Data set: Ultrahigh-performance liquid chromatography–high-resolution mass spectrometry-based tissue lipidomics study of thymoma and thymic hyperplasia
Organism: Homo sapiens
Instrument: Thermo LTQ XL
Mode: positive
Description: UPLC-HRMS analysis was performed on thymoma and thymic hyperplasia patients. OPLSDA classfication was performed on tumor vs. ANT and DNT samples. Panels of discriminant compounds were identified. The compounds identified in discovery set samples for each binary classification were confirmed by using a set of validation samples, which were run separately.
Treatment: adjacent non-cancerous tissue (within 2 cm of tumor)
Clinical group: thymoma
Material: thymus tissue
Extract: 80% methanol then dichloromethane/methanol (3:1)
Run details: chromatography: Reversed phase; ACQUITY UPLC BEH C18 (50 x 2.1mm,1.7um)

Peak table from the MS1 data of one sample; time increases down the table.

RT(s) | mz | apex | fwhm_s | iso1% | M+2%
109 | 512.394 | 3.9e4 | 7 | 24 | -
109 | 280.163 | 1.0e4 | 224 | - | -
110 | 479.373 | 4.6e4 | 7 | 20 | -
110 | 326.342 | 1.6e4 | 14 | - | -
110 | 540.424 | 1.2e4 | 8 | 23 | -
111 | 368.425 | 2.1e4 | 8 | 21 | -
111 | 524.429 | 1.0e4 | 9 | 32 | -
113 | 125.986 | 4.8e4 | 29 | - | -
113 | 384.337 | 7.8e3 | 21 | - | -
115 | 434.305 | 3.3e4 | 7 | 20 | -
115 | 407.385 | 1.2e4 | 7 | 20 | -
117 | 436.341 | 1.7e4 | 55 | - | -
118 | 518.375 | 2.3e4 | 7 | 24 | -
118 | 490.344 | 2.3e4 | 7 | 24 | -
118 | 198.119 | 7.5e3 | 6 | - | -
119 | 431.177 | 9.2e3 | 8 | 39 | -
119 | 355.368 | 8.5e3 | 32 | - | -
120 | 538.144 | 2.3e4 | 6 | 26 | 16
120 | 934.639 | 9.2e3 | 8 | 68 | 21
121 | 463.377 | 9.7e3 | 12 | 27 | -
124 | 583.384 | 9.2e3 | 9 | 27 | -
125 | 152.071 | 1.1e4 | 53 | - | -
126 | 125.986 | 5.2e4 | 27 | - | -
127 | 130.159 | 3.3e4 | 207 | - | -
127 | 184.073 | 2.9e4 | 45 | - | -
127 | 542.430 | 1.4e4 | 7 | 30 | -
127 | 195.123 | 7.3e3 | 21 | - | -
131 | 435.346 | 1.8e4 | 7 | - | -
131 | 221.060 | 8.9e3 | 46 | - | -
133 | 171.992 | 1.1e4 | 55 | - | -
134 | 171.149 | 7.8e4 | 131 | - | -
134 | 818.590 | 9.0e3 | 11 | - | -
139 | 420.359 | 8.2e3 | 10 | - | -
140 | 410.318 | 3.9e4 | 8 | 21 | -
140 | 113.107 | 1.8e4 | 47 | - | -
146 | 125.986 | 5.1e4 | 19 | - | -
146 | 144.102 | 1.5e4 | 163 | - | -
146 | 452.383 | 8.8e3 | 21 | 23 | -
146 | 774.562 | 8.8e3 | 12 | 46 | -
146 | 457.435 | 7.3e3 | 36 | - | -
147 | 137.046 | 3.1e4 | 229 | - | -
147 | 151.035 | 2.1e4 | 135 | - | -
147 | 352.357 | 1.6e4 | 8 | 30 | -
147 | 431.411 | 8.3e3 | 26 | - | -
151 | 384.336 | 7.6e3 | 37 | - | -
153 | 647.643 | 1.0e4 | 13 | 50 | -
154 | 312.326 | 4.2e4 | 7 | 10 | -
154 | 360.323 | 1.8e4 | 8 | 24 | -
154 | 422.293 | 1.5e4 | 10 | - | -
154 | 697.657 | 7.7e3 | 8 | - | -
155 | 340.321 | 1.3e4 | 9 | 18 | -
155 | 198.113 | 8.3e3 | 32 | - | -
158 | 484.471 | 2.4e4 | 17 | 20 | -
159 | 407.351 | 1.7e4 | 8 | 18 | -
159 | 151.061 | 9.5e3 | 8 | - | -
160 | 383.399 | 1.2e4 | 29 | 33 | -
161 | 429.335 | 8.3e3 | 12 | - | -
163 | 384.334 | 8.5e3 | 14 | - | -
166 | 238.144 | 6.6e4 | 230 | - | -
167 | 138.055 | 8.1e4 | 7 | - | -
167 | 304.300 | 3.5e4 | 210 | - | -
167 | 670.466 | 1.5e4 | 14 | 44 | -
167 | 550.391 | 1.1e4 | 11 | 29 | -
167 | 198.108 | 8.6e3 | 44 | - | -
167 | 480.403 | 8.2e3 | 14 | 33 | -
168 | 642.435 | 3.2e4 | 8 | 32 | 7
168 | 225.149 | 1.4e4 | 123 | - | -
170 | 126.055 | 1.1e4 | 15 | - | -
171 | 195.123 | 8.6e3 | 31 | - | -
172 | 238.095 | 7.6e3 | 36 | - | -
173 | 125.107 | 3.2e4 | 203 | - | -
173 | 384.337 | 1.0e4 | 15 | - | -
175 | 354.373 | 2.0e4 | 10 | 15 | -
175 | 816.572 | 8.4e3 | 16 | 43 | -
177 | 125.986 | 5.0e4 | 50 | - | -
177 | 772.547 | 1.1e4 | 22 | 41 | -
177 | 445.366 | 7.8e3 | 13 | 35 | -
179 | 340.357 | 7.0e4 | 8 | 13 | -
180 | 516.425 | 6.3e4 | 7 | 18 | -
180 | 434.375 | 3.4e4 | 11 | 24 | -
181 | 415.357 | 6.4e4 | 9 | 6 | -
181 | 433.367 | 2.1e4 | 7 | - | -
181 | 416.359 | 1.0e4 | 12 | - | -
181 | 198.111 | 7.3e3 | 8 | - | -
182 | 115.123 | 9.7e3 | 52 | - | -
184 | 384.336 | 1.4e4 | 16 | - | -
186 | 431.351 | 1.0e4 | 8 | 21 | -
188 | 384.338 | 8.5e3 | 10 | - | -
189 | 417.336 | 2.2e4 | 8 | 17 | -
189 | 570.442 | 8.7e3 | 12 | 40 | -
190 | 462.393 | 1.8e4 | 11 | 24 | -
193 | 508.434 | 7.8e3 | 12 | 30 | -
193 | 125.071 | 7.6e3 | 16 | - | -
194 | 198.105 | 7.6e3 | 20 | - | -
197 | 612.162 | 1.2e4 | 13 | 44 | 28
201 | 419.351 | 7.4e3 | 7 | - | -
202 | 111.091 | 1.5e4 | 125 | - | -
202 | 109.076 | 1.5e4 | 69 | - | -
207 | 103.123 | 4.2e4 | 246 | - | -
207 | 384.336 | 1.4e4 | 11 | 27 | -
